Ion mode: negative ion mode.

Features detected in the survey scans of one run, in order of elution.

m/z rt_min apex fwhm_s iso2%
706.399 11.48 1.3e1 7 -
261.825 11.48 6.1e0 7 -
154.952 11.48 5.1e0 12 -
102.952 11.51 5.1e0 6 -
101.929 11.51 5.1e0 11 -
125.932 11.53 4.1e0 9 -
161.892 11.55 1.8e1 9 -
595.298 11.55 1.7e1 8 -
297.153 11.55 1.2e1 7 -
190.892 11.56 1.1e1 8 -
262.824 11.58 7.1e0 10 -
161.896 11.60 1.8e1 9 -
137.011 11.60 1.6e1 9 -
143.902 11.61 1.0e1 4 -
145.906 11.61 6.1e0 7 -
1502.572 11.61 3.0e0 7 -
485.290 11.63 1.7e1 12 -
118.928 11.63 8.1e0 5 -
186.896 11.63 6.1e0 13 -
189.884 11.66 4.1e0 13 -
270.874 11.70 6.1e0 6 -
127.933 11.70 5.1e0 10 -
190.888 11.72 1.0e1 13 -
486.292 11.72 7.1e0 9 -
418.800 11.73 1.1e1 8 -
148.903 11.77 9.1e0 17 -
183.012 11.77 6.1e0 10 -
101.934 11.77 4.2e0 10 -
104.929 11.77 4.1e0 8 -
140.904 11.80 8.1e0 10 -
134.894 11.82 5.1e0 8 -
118.929 11.85 1.3e1 4 -
142.899 11.85 9.1e0 17 -
248.941 11.85 4.1e0 9 -
300.877 11.85 4.1e0 9 -
297.241 11.87 9.1e0 7 -
125.929 11.87 9.0e0 11 -
154.952 11.89 4.1e0 14 -
114.937 11.94 1.2e1 4 -
318.749 11.94 5.1e0 8 -
101.929 11.94 4.1e0 6 -
164.893 11.95 1.6e1 9 -
143.899 11.95 1.2e1 28 -
183.020 11.99 6.1e0 6 -
140.905 11.99 5.1e0 12 -
102.936 12.02 1.4e1 29 -
454.286 12.02 1.2e1 12 -
114.933 12.02 7.1e0 11 -
256.831 12.02 5.8e0 9 -
297.150 12.04 1.6e1 12 -
306.802 12.04 7.1e0 6 -
554.202 12.06 1.2e1 6 -
140.899 12.06 1.1e1 10 -
190.889 12.09 1.1e1 7 -
161.893 12.11 1.7e1 18 -
431.219 12.11 1.4e1 9 -
146.930 12.11 1.1e1 9 -
102.932 12.14 9.1e0 5 -
314.767 12.16 4.1e0 8 -
344.867 12.18 1.3e1 8 -
129.935 12.18 4.8e0 11 -
340.862 12.19 1.3e1 40 -
176.864 12.19 8.1e0 18 -
809.465 12.19 5.1e0 6 -
102.952 12.21 7.1e0 9 -
184.895 12.26 7.1e0 5 -
125.929 12.28 8.1e0 17 -
486.289 12.29 1.1e1 7 -
154.940 12.31 6.1e0 7 -
168.987 12.31 5.1e0 6 -
148.898 12.38 1.1e1 6 -
134.894 12.38 7.1e0 11 -
136.893 12.38 5.7e0 16 -
137.011 12.40 1.6e1 10 -
309.169 12.40 7.1e0 6 -
142.898 12.40 7.1e0 7 -
113.926 12.40 6.0e0 9 -
637.165 12.40 5.1e0 11 -
102.936 12.43 1.8e1 12 -
340.863 12.43 1.2e1 12 -
311.174 12.43 1.0e1 8 -
145.903 12.43 9.8e0 5 -
344.863 12.46 1.1e1 5 -
144.894 12.48 1.3e1 7 -
311.163 12.48 6.1e0 7 -
494.794 12.52 3.0e0 9 -
143.901 12.58 1.1e1 9 -
104.930 12.58 1.0e1 9 -
176.864 12.58 5.1e0 7 -
114.937 12.60 7.9e0 7 -
148.900 12.60 6.5e0 4 -
311.177 12.62 8.1e0 7 -
183.010 12.62 6.1e0 14 -
102.955 12.62 5.1e0 7 -
338.856 12.63 5.0e0 9 -
143.897 12.65 1.1e1 15 -
113.928 12.70 9.1e0 7 -
487.286 12.70 8.1e0 10 -
368.979 12.70 5.1e0 16 -
192.930 12.70 4.1e0 8 -
344.854 12.72 1.5e1 8 -
190.887 12.74 7.7e0 6 -
271.232 12.74 7.1e0 11 -
101.931 12.74 5.1e0 22 -
342.865 12.75 1.3e1 5 -
309.177 12.75 1.1e1 5 -
321.866 12.77 6.1e0 11 -
118.931 12.77 5.1e0 9 -
186.889 12.77 3.0e0 10 -
176.862 12.80 1.0e1 5 -
168.989 12.80 6.1e0 5 -
925.242 12.84 6.1e0 26 -
490.799 12.84 4.1e0 12 -
144.895 12.87 1.3e1 8 -
298.801 12.87 5.1e0 9 -
144.920 12.92 1.6e1 7 -
340.862 12.92 1.1e1 11 -
488.797 12.94 1.1e1 7 -
158.897 12.96 1.0e1 8 -
309.182 12.97 1.5e1 6 -
164.894 12.97 1.5e1 6 -
187.884 12.97 5.1e0 6 -
755.654 12.97 3.0e0 7 -
142.895 12.99 9.1e0 9 -
113.924 12.99 6.8e0 7 -
140.902 13.01 9.1e0 14 -
190.892 13.01 8.1e0 8 -
169.877 13.03 6.1e0 14 -
104.929 13.04 7.1e0 18 -
145.899 13.04 5.4e0 8 -
102.952 13.06 6.0e0 21 -
192.933 13.06 5.1e0 6 -
299.259 13.08 1.2e1 10 -
199.849 13.08 4.7e0 7 -
125.931 13.08 4.1e0 12 -
1993.128 13.08 3.0e0 11 -
775.475 13.09 6.2e0 11 -
113.929 13.09 6.1e0 7 -
137.008 13.11 1.7e1 55 -
342.857 13.11 1.0e1 12 -
572.296 13.13 1.2e1 9 -
158.894 13.14 1.3e1 10 -
174.868 13.16 1.0e1 9 -
176.862 13.16 6.1e0 12 -
142.899 13.18 5.1e0 21 -
114.936 13.20 1.1e1 5 -
183.014 13.23 7.6e0 19 -
564.716 13.23 4.1e0 6 -
344.863 13.25 1.2e1 5 -
101.932 13.26 1.2e1 16 -
174.864 13.30 1.6e1 4 -
566.733 13.37 7.1e0 8 -
312.173 13.38 8.1e0 13 -
925.220 13.38 7.7e0 7 -
265.150 13.38 5.1e0 8 -
262.816 13.38 5.1e0 10 -
146.899 13.42 1.4e1 15 -
118.928 13.43 8.8e0 7 -
172.956 13.45 8.1e0 9 -
342.856 13.48 1.3e1 7 -
159.898 13.50 1.6e1 6 -
161.898 13.50 1.4e1 6 -
714.183 13.50 8.1e0 8 -
101.931 13.50 4.1e0 5 -
158.895 13.52 1.3e1 10 -
125.934 13.52 9.8e0 7 -
156.898 13.54 1.7e1 7 -
140.899 13.54 7.0e0 5 -
184.878 13.54 6.5e0 5 -
312.175 13.54 6.1e0 9 -
127.926 13.55 7.1e0 6 -
113.927 13.62 1.1e1 5 -
381.238 13.64 1.3e1 14 -
164.894 13.64 1.2e1 21 -
146.932 13.65 1.1e1 7 -
140.905 13.65 1.0e1 8 -
154.942 13.65 7.1e0 10 -
1141.366 13.65 3.0e0 8 -
146.902 13.69 1.1e1 13 -
114.939 13.69 1.0e1 30 -
790.205 13.69 3.0e0 8 -
316.873 13.72 7.1e0 10 -
192.928 13.74 5.2e0 15 -
136.895 13.74 5.1e0 15 -
265.151 13.79 7.1e0 7 -
1371.448 13.79 3.0e0 11 -
113.928 13.81 7.1e0 12 -
161.898 13.84 1.5e1 23 -
102.936 13.84 1.0e1 20 -
925.228 13.89 1.5e1 6 -
146.899 13.93 7.4e0 8 -
160.891 13.94 1.2e1 6 -
127.934 13.96 6.1e0 4 -
325.191 13.99 1.1e1 8 -
653.267 14.01 1.6e1 9 -
224.027 14.01 9.1e0 6 -
145.901 14.03 7.1e0 9 -
136.895 14.03 6.1e0 13 -
154.948 14.03 5.1e0 5 -
161.893 14.05 1.1e1 14 -
104.929 14.05 4.1e0 5 -
169.882 14.08 7.1e0 7 -
713.191 14.11 1.7e1 11 -
342.858 14.11 1.2e1 15 -
146.932 14.15 1.5e1 5 -
118.926 14.15 1.0e1 8 -
101.933 14.15 6.1e0 6 -
127.929 14.15 6.1e0 8 -
174.865 14.18 1.6e1 22 -
158.896 14.20 1.3e1 9 -
714.174 14.20 1.2e1 14 -
654.264 14.22 8.1e0 10 -
146.902 14.25 1.0e1 13 -
125.928 14.25 7.1e0 6 -
340.865 14.28 1.0e1 7 -
159.897 14.33 1.6e1 31 -
102.937 14.33 1.5e1 11 -
146.898 14.35 9.1e0 6 -
161.896 14.37 1.5e1 10 -
714.179 14.37 1.0e1 12 -
299.263 14.37 5.1e0 6 -
329.128 14.40 1.3e1 7 -
125.932 14.40 9.1e0 17 -
368.986 14.40 6.1e0 7 -
160.896 14.47 1.3e1 8 -
926.229 14.50 1.1e1 18 -
132.926 14.50 6.1e0 8 -
344.854 14.52 1.0e1 8 -
113.923 14.52 9.6e0 6 -
325.187 14.54 1.2e1 10 -
125.928 14.56 1.0e1 9 -
101.934 14.59 8.1e0 15 -
123.905 14.61 1.3e1 5 -
136.896 14.61 6.5e0 7 -
158.899 14.62 1.0e1 10 -
156.898 14.62 9.1e0 6 -
164.899 14.66 1.1e1 17 -
114.937 14.69 1.5e1 18 -
159.892 14.71 1.5e1 14 -
114.933 14.71 1.0e1 13 -
161.891 14.74 1.1e1 8 -
136.893 14.74 7.1e0 8 -
144.928 14.88 1.4e1 14 -
159.895 14.90 1.5e1 10 -
789.229 14.90 1.0e1 14 -
518.973 14.90 6.1e0 6 -
927.233 14.91 1.3e1 10 -
156.899 14.91 1.0e1 11 -
158.895 14.95 1.6e1 8 -
118.931 14.95 9.8e0 14 -
101.935 14.96 1.1e1 8 -
156.892 15.01 1.3e1 7 -
134.894 15.05 1.6e1 18 -
123.901 15.07 7.1e0 17 -
293.186 15.08 1.4e1 10 -
457.319 15.08 1.2e1 8 -
154.947 15.08 1.0e1 24 -
182.987 15.10 1.7e1 22 -
791.232 15.10 1.0e1 7 -
132.925 15.10 7.1e0 15 -
182.992 15.13 1.6e1 20 -
355.204 15.13 8.7e0 5 -
140.901 15.13 8.1e0 9 -
715.172 15.15 1.6e1 13 -
790.224 15.17 9.1e0 11 -
1043.188 15.17 8.1e0 10 -
144.923 15.20 1.4e1 15 -
1002.301 15.22 1.3e1 10 -
571.348 15.24 1.1e1 9 -
293.185 15.25 1.5e1 7 -
172.960 15.25 9.1e0 14 -
134.894 15.32 1.2e1 8 -
132.927 15.34 7.3e0 9 -
164.896 15.35 9.8e0 13 -
146.900 15.37 1.3e1 14 -
123.906 15.41 8.1e0 8 -
156.895 15.42 1.7e1 31 -
216.851 15.44 1.4e1 11 -
200.859 15.51 1.3e1 12 -
143.903 15.51 6.1e0 9 -
593.151 15.56 1.4e1 10 -
159.897 15.58 1.3e1 31 -
174.867 15.58 8.1e0 12 -
169.878 15.59 1.1e1 20 -
114.932 15.61 1.8e1 10 -
1214.338 15.61 5.1e0 10 -
172.958 15.63 7.1e0 13 -
156.894 15.64 1.2e1 29 -
812.190 15.68 5.1e0 10 -
144.926 15.70 1.6e1 22 -
299.262 15.70 1.4e1 6 -
136.891 15.70 6.6e0 9 -
568.973 15.71 1.2e1 7 -
735.168 15.73 1.2e1 8 -
161.899 15.73 1.0e1 16 -
199.854 15.75 1.4e1 6 -
368.981 15.75 1.3e1 5 -
791.185 15.75 9.2e0 8 -
116.190 15.76 1.2e1 9 -
164.898 15.81 6.8e0 9 -
311.168 15.81 4.6e0 11 -
178.847 15.85 8.1e0 6 -
201.856 15.87 9.1e0 11 -
425.372 15.88 1.6e1 5 -
568.966 15.90 8.1e0 10 -
627.412 15.92 8.3e0 10 -
326.201 15.93 9.1e0 5 -
594.167 15.95 1.0e1 14 -
293.181 15.97 1.5e1 7 -
136.894 15.98 1.1e1 14 -
125.901 15.98 7.9e0 12 -
158.893 16.00 7.0e0 9 -
947.226 16.02 1.1e1 6 -
691.560 16.05 1.2e1 4 -
176.848 16.05 1.0e1 12 -
116.191 16.09 1.8e1 18 -
735.167 16.09 6.2e0 5 -
160.900 16.10 7.8e0 11 -
116.641 16.10 6.1e0 8 -
123.905 16.12 8.1e0 17 -
481.428 16.12 7.1e0 12 -
1093.174 16.12 3.0e0 10 -
117.883 16.14 5.1e0 5 -
1004.281 16.14 4.1e0 6 -
321.213 16.15 6.1e0 10 -
222.844 16.21 1.5e1 6 -
433.334 16.22 1.0e1 7 -
168.992 16.27 1.1e1 6 -
115.006 16.27 7.1e0 8 -
142.883 16.29 5.1e0 7 -
368.980 16.31 1.3e1 10 -
218.825 16.32 1.3e1 14 -
326.192 16.32 9.1e0 11 -
132.925 16.34 1.8e1 23 -
169.882 16.34 1.0e1 6 -
144.882 16.36 5.1e0 6 -
681.537 16.39 1.0e1 13 -
457.302 16.41 5.1e0 10 -
928.240 16.44 4.1e0 6 -
383.714 16.46 1.5e1 11 -
116.040 16.46 6.1e0 17 -
101.186 16.46 5.1e0 15 -
691.533 16.48 6.1e0 7 -
421.226 16.48 6.1e0 7 -
293.180 16.49 1.6e1 26 -
198.869 16.49 1.3e1 7 -
116.880 16.51 6.3e0 9 -
115.839 16.51 4.1e0 6 -
180.836 16.51 3.0e0 10 -
713.182 16.53 1.6e1 6 -
136.894 16.53 6.1e0 6 -
116.725 16.55 3.6e0 10 -
202.865 16.56 9.1e0 6 -
234.821 16.58 1.2e1 14 -
101.093 16.58 9.2e0 6 -
135.907 16.58 8.1e0 9 -
113.991 16.58 7.1e0 4 -
218.822 16.60 1.0e1 8 -
100.176 16.60 5.1e0 4 -
161.910 16.60 3.0e0 6 -
228.852 16.61 9.2e0 11 -
318.990 16.61 4.1e0 11 -
182.870 16.61 2.0e0 9 -
216.861 16.63 4.1e0 6 -
116.263 16.65 4.9e0 7 -
117.443 16.66 4.1e0 6 -
117.173 16.66 3.0e0 8 -
116.470 16.68 5.8e0 6 -
169.881 16.70 7.1e0 11 -
117.015 16.70 4.1e0 7 -
117.965 16.70 2.0e0 12 -
113.670 16.70 2.0e0 10 -
132.994 16.72 9.4e0 18 -
790.206 16.73 3.0e0 7 -
184.867 16.75 1.1e1 15 -
715.181 16.75 5.1e0 6 -
101.044 16.75 4.1e0 8 -
131.038 16.75 2.0e0 6 -
518.972 16.77 6.1e0 19 -
313.246 16.77 3.0e0 8 -
101.183 16.77 3.0e0 13 -
154.948 16.78 3.0e0 8 -
117.342 16.78 2.0e0 11 -
198.864 16.80 9.1e0 8 -
925.250 16.82 1.7e1 7 -
118.012 16.82 3.0e0 10 -
166.998 16.85 6.1e0 16 -
115.829 16.85 5.0e0 10 -
133.922 16.85 3.0e0 11 -
116.840 16.87 9.7e0 6 -
129.055 16.87 2.0e0 8 -
927.241 16.89 5.1e0 7 -
113.101 16.92 2.0e0 9 -
133.926 16.95 4.1e0 14 -
102.937 16.97 1.6e1 17 -
114.935 16.97 1.2e1 6 -
167.881 16.97 1.2e1 7 -
180.844 16.97 1.1e1 6 -
113.251 16.97 1.0e1 6 -
439.379 16.97 7.1e0 9 -
